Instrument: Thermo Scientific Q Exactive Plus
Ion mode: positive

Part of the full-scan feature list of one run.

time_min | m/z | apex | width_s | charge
0.90 | 286.133 | 6.9e5 | 6 | -
0.90 | 214.058 | 6.0e5 | 3 | -
0.90 | 189.052 | 5.7e5 | 5 | -
0.92 | 151.096 | 2.5e6 | 6 | -
0.92 | 264.144 | 2.0e6 | 6 | -
0.92 | 176.128 | 1.6e6 | 5 | -
0.92 | 282.191 | 1.4e6 | 3 | -
0.92 | 168.123 | 7.2e5 | 6 | -
0.92 | 296.170 | 5.0e5 | 3 | -
0.92 | 156.138 | 4.9e5 | 4 | -
0.93 | 391.207 | 1.5e6 | 8 | 1
0.93 | 230.139 | 7.6e5 | 5 | -
0.93 | 242.186 | 7.3e5 | 8 | -
0.93 | 132.091 | 6.5e5 | 4 | -
0.93 | 238.118 | 5.6e5 | 5 | -
0.93 | 167.056 | 5.6e5 | 9 | -
0.93 | 132.066 | 5.4e5 | 8 | -
0.94 | 204.123 | 1.2e6 | 6 | -
0.94 | 213.087 | 1.1e6 | 10 | -
0.95 | 101.023 | 6.1e5 | 8 | -
0.98 | 195.123 | 2.3e6 | 8 | -
0.98 | 103.054 | 1.3e6 | 5 | -
0.98 | 148.112 | 4.8e5 | 6 | -
1.03 | 113.964 | 1.7e6 | 16 | -
1.03 | 182.029 | 1.4e6 | 12 | 1
1.03 | 99.512 | 5.5e5 | 19 | -
1.04 | 98.512 | 3.2e6 | 12 | -
1.04 | 110.020 | 5.8e5 | 14 | -
1.12 | 172.977 | 1.2e6 | 17 | 1
1.15 | 128.951 | 6.6e5 | 16 | -
1.23 | 131.118 | 2.1e6 | 4 | 1
1.23 | 141.959 | 9.2e5 | 26 | -
1.23 | 182.985 | 5.1e5 | 24 | -
1.23 | 159.969 | 4.8e5 | 16 | -
1.25 | 121.032 | 7.1e5 | 46 | -
1.26 | 230.114 | 4.1e6 | 2 | -
1.26 | 145.138 | 4.0e6 | 2 | -
1.26 | 321.166 | 3.8e6 | 2 | -
1.26 | 189.123 | 3.2e6 | 3 | -
1.26 | 141.066 | 3.2e6 | 2 | -
1.26 | 87.100 | 3.2e6 | 2 | -
1.26 | 102.091 | 2.0e6 | 3 | -
1.26 | 176.092 | 1.9e6 | 2 | -
1.26 | 246.109 | 1.5e6 | 3 | 1
1.26 | 254.125 | 1.3e6 | 2 | -
1.26 | 272.172 | 1.1e6 | 2 | -
1.26 | 119.083 | 1.0e6 | 2 | -
1.26 | 123.055 | 9.8e5 | 3 | -
1.26 | 219.098 | 9.6e5 | 2 | -
1.26 | 142.050 | 9.5e5 | 3 | -
1.26 | 162.113 | 9.4e5 | 2 | -
1.26 | 262.119 | 8.7e5 | 2 | -
1.26 | 175.108 | 8.1e5 | 2 | -
1.26 | 216.098 | 7.7e5 | 3 | -
1.26 | 213.087 | 7.1e5 | 2 | -
1.26 | 307.150 | 6.8e5 | 3 | -
1.26 | 369.096 | 5.4e5 | 3 | -
1.26 | 103.039 | 5.3e5 | 7 | -
1.26 | 234.097 | 4.9e5 | 4 | -
1.28 | 157.061 | 3.9e6 | 3 | -
1.28 | 102.055 | 3.6e6 | 3 | -
1.28 | 155.082 | 3.6e6 | 3 | -
1.28 | 320.145 | 3.4e6 | 3 | -
1.28 | 145.126 | 3.1e6 | 3 | -
1.28 | 351.176 | 3.0e6 | 6 | 1
1.28 | 307.186 | 2.9e6 | 4 | -
1.28 | 84.044 | 2.2e6 | 3 | -
1.28 | 226.071 | 2.1e6 | 3 | -
1.28 | 114.055 | 2.0e6 | 3 | -
1.28 | 145.142 | 1.9e6 | 3 | -
1.28 | 259.129 | 1.8e6 | 4 | -
1.28 | 275.124 | 1.8e6 | 5 | -
1.28 | 190.107 | 1.6e6 | 3 | -
1.28 | 238.071 | 1.6e6 | 2 | -
1.28 | 256.082 | 1.5e6 | 3 | -
1.28 | 215.103 | 1.5e6 | 5 | -
1.28 | 168.065 | 1.4e6 | 3 | -
1.28 | 294.118 | 1.4e6 | 3 | -
1.28 | 290.135 | 1.4e6 | 3 | -
1.28 | 305.134 | 1.3e6 | 3 | -
1.28 | 140.034 | 1.3e6 | 4 | -
1.28 | 158.093 | 1.2e6 | 3 | -
1.28 | 276.108 | 1.2e6 | 3 | -
1.28 | 188.092 | 1.2e6 | 3 | -
1.28 | 240.087 | 1.2e6 | 2 | -
1.28 | 219.134 | 1.1e6 | 3 | -
1.28 | 188.055 | 1.0e6 | 3 | -
1.28 | 85.029 | 9.7e5 | 3 | -
1.28 | 282.101 | 9.5e5 | 2 | -
1.28 | 199.108 | 9.1e5 | 3 | -
1.28 | 218.102 | 9.1e5 | 3 | -
1.28 | 112.039 | 8.3e5 | 3 | -
1.28 | 172.097 | 7.9e5 | 3 | -
1.28 | 156.065 | 7.8e5 | 3 | -
1.28 | 292.103 | 7.6e5 | 3 | -
1.28 | 264.108 | 7.2e5 | 3 | -
1.28 | 184.060 | 7.0e5 | 4 | -
1.28 | 175.060 | 6.9e5 | 4 | -
1.28 | 259.165 | 6.9e5 | 2 | -
1.28 | 106.049 | 6.7e5 | 3 | -
1.28 | 115.050 | 6.7e5 | 3 | -
1.28 | 158.081 | 6.6e5 | 3 | -
1.28 | 267.134 | 6.3e5 | 2 | -
1.28 | 236.113 | 6.2e5 | 4 | -
1.28 | 272.124 | 6.2e5 | 2 | -
1.28 | 304.150 | 6.1e5 | 5 | -
1.28 | 162.076 | 6.1e5 | 3 | -
1.28 | 144.102 | 6.0e5 | 3 | -
1.28 | 273.144 | 6.0e5 | 2 | -
1.28 | 344.134 | 5.8e5 | 2 | -
1.28 | 220.082 | 5.7e5 | 3 | -
1.28 | 230.152 | 5.5e5 | 2 | -
1.28 | 167.057 | 5.5e5 | 5 | -
1.28 | 111.044 | 5.4e5 | 3 | -
1.28 | 148.097 | 5.4e5 | 2 | -
1.28 | 213.123 | 5.4e5 | 6 | -
1.28 | 260.197 | 5.2e5 | 2 | -
1.28 | 407.166 | 5.2e5 | 3 | -
1.28 | 260.124 | 5.1e5 | 6 | -
1.28 | 97.028 | 5.1e5 | 5 | -
1.28 | 206.102 | 5.0e5 | 5 | -
1.28 | 291.155 | 4.9e5 | 3 | -
1.28 | 349.161 | 4.8e5 | 4 | -
1.28 | 110.060 | 4.8e5 | 3 | -
1.28 | 138.055 | 4.7e5 | 4 | -
1.28 | 163.061 | 4.7e5 | 2 | -
1.28 | 126.055 | 4.5e5 | 5 | -
1.28 | 202.071 | 4.4e5 | 3 | -
1.29 | 131.070 | 6.5e5 | 317 | -
1.29 | 375.224 | 4.7e5 | 3 | -
1.30 | 121.051 | 4.8e5 | 3 | -
1.30 | 182.045 | 4.5e5 | 2 | -
1.31 | 190.071 | 2.4e6 | 4 | -
1.31 | 212.038 | 1.7e6 | 4 | -
1.31 | 168.015 | 1.0e6 | 4 | -
1.31 | 379.171 | 9.6e5 | 15 | 1
1.31 | 172.060 | 4.6e5 | 6 | -
1.33 | 385.160 | 3.9e6 | 5 | 1
1.33 | 318.120 | 2.6e6 | 5 | 1
1.33 | 288.192 | 9.8e5 | 4 | -
1.33 | 371.145 | 9.1e5 | 4 | -
1.33 | 113.060 | 5.9e5 | 31 | -
1.33 | 473.176 | 5.5e5 | 5 | 1
1.34 | 95.049 | 2.3e6 | 3 | 1
1.34 | 160.146 | 1.3e6 | 3 | -
1.35 | 247.129 | 2.8e6 | 4 | 1
1.35 | 363.155 | 2.2e6 | 4 | 1
1.35 | 107.049 | 8.8e5 | 8 | -
1.35 | 103.054 | 7.8e5 | 23 | -
1.35 | 183.078 | 7.4e5 | 5 | -
1.35 | 137.060 | 5.8e5 | 6 | -
1.35 | 329.145 | 5.7e5 | 5 | -
1.35 | 274.103 | 5.6e5 | 8 | -
1.35 | 268.104 | 5.5e5 | 4 | -
1.35 | 244.118 | 4.6e5 | 5 | -
1.37 | 159.141 | 2.8e6 | 5 | -
1.37 | 205.118 | 1.7e6 | 5 | -
1.37 | 233.150 | 1.3e6 | 4 | -
1.37 | 321.202 | 6.8e5 | 12 | -
1.38 | 264.090 | 1.0e6 | 5 | -
1.38 | 271.130 | 8.9e5 | 3 | -
1.38 | 174.128 | 6.0e5 | 645 | -
1.39 | 317.291 | 3.7e6 | 5 | 1
1.39 | 188.115 | 1.3e6 | 4 | -
1.40 | 497.197 | 1.0e6 | 5 | 1
1.42 | 232.129 | 7.1e5 | 5 | -
1.42 | 318.129 | 6.7e5 | 5 | -
1.43 | 113.060 | 5.3e5 | 395 | -
1.43 | 226.118 | 4.9e5 | 6 | -
1.44 | 189.123 | 2.2e6 | 5 | 1
1.44 | 246.145 | 1.5e6 | 5 | 1
1.44 | 86.093 | 8.3e5 | 5 | -
1.46 | 452.260 | 9.1e5 | 4 | 1
1.46 | 159.029 | 7.6e5 | 5 | -
1.47 | 425.213 | 2.0e6 | 4 | 1
1.47 | 132.095 | 1.5e6 | 4 | -
1.47 | 284.099 | 1.4e6 | 5 | 1
1.47 | 132.110 | 1.1e6 | 5 | -
1.47 | 381.186 | 1.0e6 | 8 | 1
1.47 | 185.092 | 9.5e5 | 8 | -
1.47 | 213.980 | 7.2e5 | 8 | -
1.47 | 132.092 | 7.1e5 | 5 | -
1.47 | 176.128 | 6.9e5 | 5 | -
1.47 | 152.057 | 6.0e5 | 5 | -
1.47 | 138.055 | 5.6e5 | 5 | -
1.47 | 94.065 | 5.0e5 | 6 | -
1.47 | 316.100 | 4.8e5 | 5 | -
1.48 | 132.106 | 3.9e6 | 5 | -
1.48 | 240.087 | 2.8e6 | 5 | 1
1.48 | 87.093 | 9.3e5 | 5 | -
1.48 | 132.151 | 7.8e5 | 8 | -
1.48 | 248.077 | 4.4e5 | 5 | -
1.49 | 269.088 | 1.5e6 | 5 | 1
1.49 | 191.103 | 6.1e5 | 5 | -
1.51 | 241.155 | 2.8e6 | 25 | -
1.51 | 219.134 | 2.3e6 | 5 | 1
1.51 | 129.102 | 8.3e5 | 5 | -
1.52 | 138.091 | 1.4e6 | 5 | -
1.53 | 436.192 | 5.1e5 | 8 | 1
1.53 | 284.124 | 4.9e5 | 7 | -
